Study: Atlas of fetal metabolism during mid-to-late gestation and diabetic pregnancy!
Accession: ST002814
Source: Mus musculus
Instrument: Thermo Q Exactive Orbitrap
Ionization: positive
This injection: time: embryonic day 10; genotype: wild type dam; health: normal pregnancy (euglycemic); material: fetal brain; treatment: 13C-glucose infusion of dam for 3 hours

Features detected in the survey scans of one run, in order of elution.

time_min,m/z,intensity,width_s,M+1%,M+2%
22.69,137.9837,5.3e4,287,-,-
22.69,162.9289,4.1e4,291,-,-
22.69,122.0064,3.6e4,288,-,-
22.69,290.0339,1.6e4,254,-,-
22.69,195.9770,1.2e4,139,-,-
22.69,130.0499,1.2e4,206,-,-
22.69,220.9191,6.0e3,263,-,-
22.74,212.0622,6.3e4,61,-,-
22.74,212.1031,3.1e4,188,-,-
22.74,291.0679,2.3e4,196,-,-
22.74,275.0904,1.6e4,225,-,-
22.74,126.0526,1.5e4,27,-,-
22.74,274.0564,1.4e4,272,-,-
22.74,202.0683,1.2e4,290,-,-
22.74,166.9748,1.0e4,336,-,-
22.74,268.1032,7.2e3,188,-,-
22.80,257.1527,8.3e4,283,-,-
22.80,284.1961,4.5e4,325,-,-
22.80,212.1053,4.4e4,340,-,-
22.80,351.9365,4.0e4,278,-,-
22.80,256.0584,3.5e4,58,-,-
22.80,339.2635,3.1e4,23,-,-
22.80,374.9024,2.6e4,297,-,-
22.80,418.8922,2.4e4,297,-,-
22.80,428.2746,1.4e4,26,-,-
22.80,380.3360,9.8e3,13,-,-
22.80,296.0510,9.8e3,20,-,-
22.80,142.0264,9.4e3,14,-,-
22.85,209.0686,4.5e4,41,-,-
22.85,346.9811,3.7e4,257,-,-
22.85,304.2476,3.3e4,26,-,-
22.85,288.2526,3.1e4,23,-,-
22.85,394.3519,1.8e4,20,-,-
22.85,438.3780,1.6e4,23,-,-
22.85,173.1283,1.5e4,195,-,-
22.85,313.1895,1.5e4,23,-,-
22.85,306.2995,1.4e4,20,-,-
22.85,460.2683,1.3e4,13,-,-
22.85,311.9441,1.1e4,221,-,-
22.85,294.2058,1.0e4,20,-,-
22.85,364.3412,8.2e3,13,-,-
22.85,399.2499,8.2e3,13,-,-
22.85,287.2210,7.1e3,16,-,-
22.91,279.1585,1.9e5,23,19,-
22.91,432.2372,1.3e5,26,26,-
22.91,290.2683,1.2e5,26,18,-
22.91,415.2106,8.3e4,26,26,-
22.91,212.1285,7.6e4,44,-,-
22.91,212.0142,7.3e4,30,-,-
22.91,295.2374,6.1e4,23,-,-
22.91,212.0841,5.4e4,174,-,-
22.91,212.0865,5.3e4,75,-,-
22.91,122.0813,4.4e4,354,-,-
22.91,272.2579,3.8e4,23,-,-
22.91,258.2422,3.7e4,23,-,-
22.91,332.2787,3.1e4,23,-,-
22.91,447.9130,2.9e4,23,-,-
22.91,318.2996,2.6e4,23,-,-
22.91,244.2266,2.5e4,23,-,-
22.91,449.9107,2.5e4,20,-,-
22.91,315.2523,2.3e4,23,-,-
22.91,432.8846,2.2e4,20,-,-
22.91,370.2328,2.1e4,26,-,-
22.91,212.0522,2.1e4,68,-,-
22.91,293.2216,2.0e4,26,-,-
22.91,353.2655,2.0e4,17,-,-
22.91,216.1956,1.9e4,23,-,-
22.91,246.1959,1.8e4,23,-,-
22.91,198.1852,1.8e4,23,-,-
22.91,177.1271,1.7e4,23,-,-
22.91,373.9442,1.7e4,235,-,-
22.91,230.2109,1.6e4,17,-,-
22.91,376.3414,1.5e4,26,-,-
22.91,212.0331,1.5e4,40,-,-
22.91,316.2839,1.4e4,26,-,-
22.91,91.0548,1.3e4,20,-,-
22.91,350.3256,1.3e4,23,-,-
22.91,335.1568,1.3e4,26,-,-
22.91,348.3098,1.2e4,20,-,-
22.91,358.2004,1.2e4,17,-,-
22.91,249.1850,1.2e4,23,-,-
22.91,213.1845,1.2e4,20,-,-
22.91,408.3676,1.0e4,20,-,-
22.91,256.9829,9.7e3,17,-,-
22.91,188.1644,9.3e3,23,-,-
22.91,119.0857,8.8e3,24,-,-
22.91,283.2625,8.3e3,13,-,-
22.91,336.3100,8.1e3,13,-,-
22.91,173.1363,7.2e3,150,-,-
22.91,260.2215,7.1e3,17,-,-
22.91,352.9706,7.1e3,228,-,-
22.91,340.0406,6.5e3,30,-,-
22.96,149.0232,1.3e5,26,9,-
22.96,278.2109,1.2e5,23,17,-
22.96,238.1797,8.7e4,23,17,-
22.96,228.2319,6.2e4,20,-,-
22.96,224.2006,5.1e4,20,-,-
22.96,330.1692,4.5e4,23,18,-
22.96,200.2007,4.5e4,20,-,-
22.96,186.1851,3.2e4,20,-,-
22.96,222.1486,3.1e4,23,-,-
22.96,231.1160,2.7e4,33,-,-
22.96,406.2216,2.7e4,26,-,-
22.96,375.9365,2.7e4,30,-,-
22.96,200.1643,2.4e4,26,-,-
22.96,267.2060,2.3e4,23,-,-
22.96,212.0811,2.2e4,89,-,-
22.96,378.8997,2.2e4,278,-,-
22.96,381.2964,2.2e4,20,-,-
22.96,330.2167,2.1e4,23,-,-
22.96,297.1592,2.0e4,23,-,-
22.96,423.2482,2.0e4,26,-,-
22.96,370.9814,2.0e4,26,-,-
22.96,258.2058,2.0e4,23,-,-
22.96,430.8869,2.0e4,17,-,-
22.96,86.0605,1.9e4,33,-,-
22.96,212.1360,1.9e4,61,-,-
22.96,262.2374,1.8e4,26,-,-
22.96,452.8800,1.8e4,26,-,-
22.96,161.0959,1.7e4,26,-,-
22.96,211.1692,1.7e4,26,-,-
22.96,261.1592,1.7e4,26,-,-
22.96,219.0986,1.6e4,17,-,-
22.96,166.0861,1.6e4,26,-,-
22.96,251.1751,1.6e4,16,-,-
22.96,226.1796,1.5e4,26,-,-
22.96,545.9980,1.5e4,26,-,-
22.96,256.2266,1.5e4,20,-,-
22.96,201.1594,1.4e4,30,-,-
22.96,257.2216,1.3e4,23,-,-
22.96,428.8902,1.3e4,13,-,-
22.96,680.4791,1.3e4,20,-,-
22.96,316.1875,1.2e4,20,-,-
22.96,286.2736,1.2e4,17,-,-
22.96,265.1906,1.1e4,17,-,-
22.96,299.2575,1.1e4,20,-,-
22.96,201.1847,1.1e4,31,-,-
22.96,482.4042,1.0e4,16,-,-
22.96,268.1900,9.8e3,17,-,-
22.96,179.1064,8.9e3,23,-,-
22.96,541.0422,8.9e3,20,-,-
22.96,264.1951,8.1e3,17,-,-
22.96,388.2108,8.0e3,20,-,-
22.96,247.2264,8.0e3,20,-,-
22.96,242.1748,7.8e3,16,-,-
22.96,285.1801,7.2e3,44,-,-
22.96,285.1993,6.4e3,314,-,-
22.96,264.2527,6.3e3,16,-,-
23.01,237.1957,2.0e5,23,15,-
23.01,249.1957,1.4e5,20,16,-
23.01,256.2630,9.5e4,20,18,-
23.01,117.0700,8.7e4,23,11,-
23.01,158.1538,7.9e4,26,-,-
23.01,250.1797,7.1e4,23,18,-
23.01,338.3408,6.5e4,20,21,-
23.01,236.0732,5.4e4,26,-,-
23.01,172.1694,4.1e4,23,-,-
23.01,210.1852,3.8e4,23,-,-
23.01,220.1692,3.3e4,23,-,-
23.01,405.1987,3.2e4,30,-,-
23.01,225.1956,2.6e4,23,-,-
23.01,214.2163,2.3e4,16,-,-
23.01,214.1798,2.2e4,26,-,-
23.01,144.1382,2.2e4,23,-,-
23.01,300.2891,2.1e4,23,-,-
23.01,242.2472,1.9e4,16,-,-
23.01,162.1123,1.8e4,30,-,-
23.01,222.1847,1.8e4,20,-,-
23.01,223.1801,1.7e4,16,-,-
23.01,234.1850,1.7e4,26,-,-
23.01,313.9825,1.6e4,51,-,-
23.01,353.2060,1.6e4,30,-,-
23.01,174.1487,1.6e4,26,-,-
23.01,384.2204,1.6e4,26,-,-
23.01,227.2000,1.6e4,23,-,-
23.01,241.0854,1.5e4,20,-,-
23.01,194.1536,1.4e4,20,-,-
23.01,156.1382,1.4e4,30,-,-
23.01,310.2006,1.4e4,23,-,-
23.01,226.1220,1.3e4,20,-,-
23.01,327.0773,1.2e4,13,-,-
23.01,230.1172,1.2e4,31,-,-
23.01,255.2315,1.2e4,26,-,-
23.01,336.1799,1.2e4,30,-,-
23.01,264.2066,1.1e4,16,-,-
23.01,236.1639,1.1e4,13,-,-
23.01,299.3048,1.1e4,95,-,-
23.01,146.1174,1.1e4,34,-,-
23.01,212.1116,1.0e4,72,-,-
23.01,170.1538,9.9e3,16,-,-
23.01,168.1381,9.4e3,175,-,-
23.01,223.1687,9.3e3,20,-,-
23.01,253.1903,9.2e3,17,-,-
23.01,221.0169,8.9e3,34,-,-
23.01,163.0752,8.6e3,41,-,-
23.01,152.1069,8.1e3,17,-,-
23.01,380.3003,8.0e3,17,-,-
23.01,355.3672,7.8e3,13,-,-
23.01,89.0714,7.0e3,383,-,-
23.07,169.1333,6.5e4,31,-,-
23.07,188.9574,5.1e4,24,-,-
23.07,190.9571,4.6e4,24,-,-
23.07,212.0104,4.5e4,33,-,-
23.07,181.1332,3.1e4,20,-,-
23.07,151.0864,3.1e4,27,-,-
23.07,180.1016,2.6e4,27,-,-
23.07,433.3563,2.3e4,20,-,-
23.07,400.8865,2.2e4,63,-,-
23.07,236.2005,2.1e4,17,-,-
23.07,284.2940,1.8e4,27,-,-
23.07,318.9380,1.7e4,37,-,-
23.07,391.9595,1.7e4,206,-,-
23.07,245.2008,1.7e4,14,-,-
23.07,219.0470,1.7e4,17,-,-
23.07,162.0912,1.6e4,24,-,-
23.07,165.1021,1.5e4,23,-,-
23.07,154.1224,1.2e4,24,-,-
23.07,179.1176,9.8e3,31,-,-
23.07,164.1069,9.7e3,17,-,-
23.07,147.9308,8.6e3,14,-,-
23.07,166.1225,8.3e3,27,-,-
23.07,122.0965,7.9e3,21,-,-
23.07,250.1907,7.4e3,25,-,-
23.07,171.0882,7.2e3,24,-,-
23.07,147.0762,6.4e3,193,-,-
23.12,220.1328,1.0e5,20,11,-
23.12,202.1225,8.1e4,21,-,-
23.12,195.1854,2.7e4,14,-,-
23.12,212.1312,2.7e4,21,-,-
23.12,181.1696,2.1e4,17,-,-
23.12,139.1228,1.4e4,30,-,-
23.12,167.1541,9.9e3,14,-,-
23.12,261.1955,9.7e3,14,-,-
23.12,216.1380,9.4e3,14,-,-
23.12,150.0911,7.4e3,21,-,-
23.18,246.2422,2.4e5,21,13,-
23.18,158.0963,2.5e4,24,-,-
23.18,226.1588,1.8e4,17,-,-
23.18,198.0911,1.4e4,14,-,-
23.18,195.1128,1.1e4,34,-,-
23.24,122.0601,8.4e4,25,-,-
23.24,218.2110,7.2e4,21,13,-
23.24,144.0806,1.5e4,21,-,-
23.24,219.1487,1.1e4,61,-,-
23.24,111.0919,5.5e3,25,-,-
23.30,138.0660,2.2e4,45,-,-
23.30,184.1693,1.8e4,41,-,-
23.30,198.0549,8.9e3,18,-,-
23.36,171.0895,7.5e3,18,-,-
23.43,212.1736,2.4e4,14,-,-
23.43,136.1119,8.0e3,32,-,-
23.43,298.3460,6.6e3,50,-,-
23.43,308.0902,6.3e3,87,-,-
23.43,300.9275,5.6e3,247,-,-
23.48,164.9703,6.2e3,173,-,-
23.48,642.6013,6.0e3,58,-,-
23.48,171.1054,4.4e3,22,-,-
23.48,390.9629,4.4e3,104,-,-
23.48,123.1169,3.4e3,36,-,-
23.54,208.9343,6.9e3,261,-,-
23.54,193.1698,4.2e3,18,-,-
23.54,196.1176,3.7e3,79,-,-
23.54,241.1439,3.0e3,32,-,-
23.60,295.9720,6.8e3,278,-,-
23.60,151.0323,6.7e3,18,-,-
23.60,213.1954,4.8e3,44,-,-
23.60,348.3097,3.4e3,15,-,-
23.67,270.3146,8.4e3,40,-,-
23.67,392.9589,4.0e3,90,-,-
23.67,188.9479,3.5e3,79,-,-
23.67,226.0974,3.2e3,22,-,-
23.72,178.9859,2.8e4,179,-,-
23.72,242.2835,2.1e4,54,19,-
23.72,181.9968,6.4e3,162,-,-
23.78,214.2524,1.7e4,65,-,-
23.78,169.0016,6.5e3,158,-,-
23.78,171.1201,5.6e3,40,-,-
23.85,196.0126,8.2e3,179,-,-
23.85,207.0173,6.3e3,176,-,-
23.85,361.2111,3.5e3,40,-,-
23.85,201.1482,3.2e3,58,-,-
23.85,128.0706,3.2e3,54,-,-
23.85,262.9428,2.9e3,54,-,-
23.90,180.9814,1.0e4,176,-,-
23.90,202.9632,4.8e3,144,-,-
23.90,500.8886,3.9e3,83,-,-
23.97,194.9970,1.7e4,169,-,-
23.97,212.1301,1.1e4,29,-,-
24.03,210.0280,6.7e3,243,-,-
24.09,212.0106,1.5e4,18,-,-
24.09,244.2628,4.7e3,33,-,-
24.09,223.1686,3.4e3,40,-,-
24.09,170.0811,3.1e3,25,-,-
24.15,193.0016,4.5e4,176,-,-
24.15,215.2111,3.2e3,22,-,-
24.20,298.2733,3.6e3,29,-,-
24.20,268.1032,3.4e3,25,-,-
24.20,215.1385,3.2e3,47,-,-
24.20,294.1327,3.0e3,18,-,-
24.27,224.2004,2.9e3,29,-,-
24.33,220.1771,4.7e3,254,-,-
24.33,416.2140,3.5e3,18,-,-
24.45,370.1850,4.5e3,264,-,-
24.45,515.9859,3.3e3,40,-,-
24.45,222.1484,3.3e3,36,-,-
24.45,343.2048,3.1e3,25,-,-
24.51,91.0546,3.8e3,29,-,-
24.51,188.0915,3.7e3,65,-,-
24.51,495.9331,3.5e3,94,-,-
24.51,287.2209,3.4e3,79,-,-
24.51,89.0714,3.2e3,57,-,-
24.57,194.1538,6.2e3,161,-,-
24.57,306.2992,4.0e3,82,-,-
24.57,224.0910,3.7e3,64,-,-
24.57,241.2158,3.5e3,72,-,-
24.57,164.1069,3.4e3,57,-,-
24.63,242.1384,3.3e3,21,-,-
24.75,213.0943,1.2e4,46,-,-
24.75,330.2164,3.3e3,75,-,-
24.80,171.1200,6.5e3,57,-,-
24.80,258.2785,5.9e3,72,-,-
24.80,171.1064,5.2e3,72,-,-
24.80,526.4300,3.9e3,90,-,-
24.86,364.3408,3.5e3,32,-,-
24.86,327.1695,3.3e3,21,-,-
24.86,82.0531,3.3e3,75,-,-
24.86,416.2140,3.1e3,25,-,-
24.92,380.3359,4.2e3,93,-,-
24.92,212.1641,3.0e3,46,-,-
24.98,212.1747,3.0e4,36,-,-
24.98,212.0112,2.9e4,50,-,-
24.98,231.1584,4.5e3,200,-,-
24.98,164.1360,4.4e3,83,-,-
24.98,332.3302,4.0e3,29,-,-
24.98,159.0650,3.3e3,36,-,-
25.04,262.2373,3.2e3,39,-,-
25.10,371.3146,3.4e3,36,-,-
25.16,123.1169,4.2e3,61,-,-
25.16,242.1745,4.0e3,239,-,-
25.16,149.0596,3.5e3,119,-,-
25.16,237.1850,3.4e3,29,-,-
25.23,230.2473,6.0e4,46,15,-
25.23,212.0730,9.4e3,126,-,-
25.23,91.0546,4.1e3,29,-,-
25.23,262.9427,3.1e3,29,-,-
25.28,239.0406,4.1e3,68,-,-
25.28,167.0814,4.0e3,196,-,-
25.34,304.2990,1.6e4,47,-,-
25.34,171.1200,7.0e3,47,-,-
25.34,179.1063,4.5e3,221,-,-
25.34,268.1536,4.5e3,207,-,-
25.34,240.1352,4.0e3,146,-,-
25.34,241.2159,3.7e3,43,-,-
25.40,211.0963,4.0e3,39,-,-
25.40,164.1360,3.8e3,39,-,-
25.40,196.1175,3.7e3,36,-,-
25.46,212.1148,5.8e3,93,-,-
25.46,225.1839,3.9e3,89,-,-
25.52,171.1062,6.5e3,21,-,-
25.52,239.1283,5.3e3,151,-,-
25.52,299.1594,4.2e3,64,-,-
25.52,538.0111,4.2e3,104,-,-
25.52,155.0811,4.0e3,29,-,-
25.52,138.0912,4.0e3,192,-,-
25.58,251.1270,4.7e3,151,-,-
25.58,268.1031,3.7e3,25,-,-
25.64,228.2680,8.7e3,72,-,-
25.64,241.1789,3.5e3,143,-,-
25.70,202.2162,2.8e4,39,-,-
25.70,171.1200,7.6e3,93,-,-
25.70,239.2365,5.6e3,65,-,-
25.70,229.1262,4.9e3,203,-,-
25.70,324.1433,4.2e3,183,-,-
25.70,218.2112,3.9e3,122,-,-
25.76,212.1775,4.1e4,50,-,-
25.76,171.1732,1.3e4,50,-,-
25.76,171.0548,9.2e3,29,-,-
25.76,409.2435,6.8e3,206,-,-
25.76,257.2212,4.7e3,171,-,-
25.76,333.1884,3.9e3,129,-,-
25.76,422.1833,3.6e3,57,-,-
25.82,148.0965,4.6e3,43,-,-
25.82,366.2095,4.5e3,118,-,-
25.82,209.1531,3.9e3,155,-,-
25.82,347.1951,3.3e3,25,-,-
25.88,171.1045,6.8e3,121,-,-
25.88,242.1384,3.5e3,25,-,-
25.94,141.0656,4.6e3,85,-,-
25.94,309.1800,4.1e3,158,-,-
26.00,239.1485,6.2e3,218,-,-
26.12,212.0126,3.4e4,78,-,-
26.12,171.0527,1.1e4,135,-,-
26.12,468.3880,4.1e3,182,-,-
26.12,308.0901,3.6e3,46,-,-
26.17,171.0886,1.1e4,57,-,-
26.17,134.0808,4.7e3,125,-,-
26.17,331.1851,4.0e3,46,-,-
26.17,239.1783,3.9e3,28,-,-
26.17,234.0897,3.9e3,39,-,-
26.29,212.0691,5.8e3,53,-,-
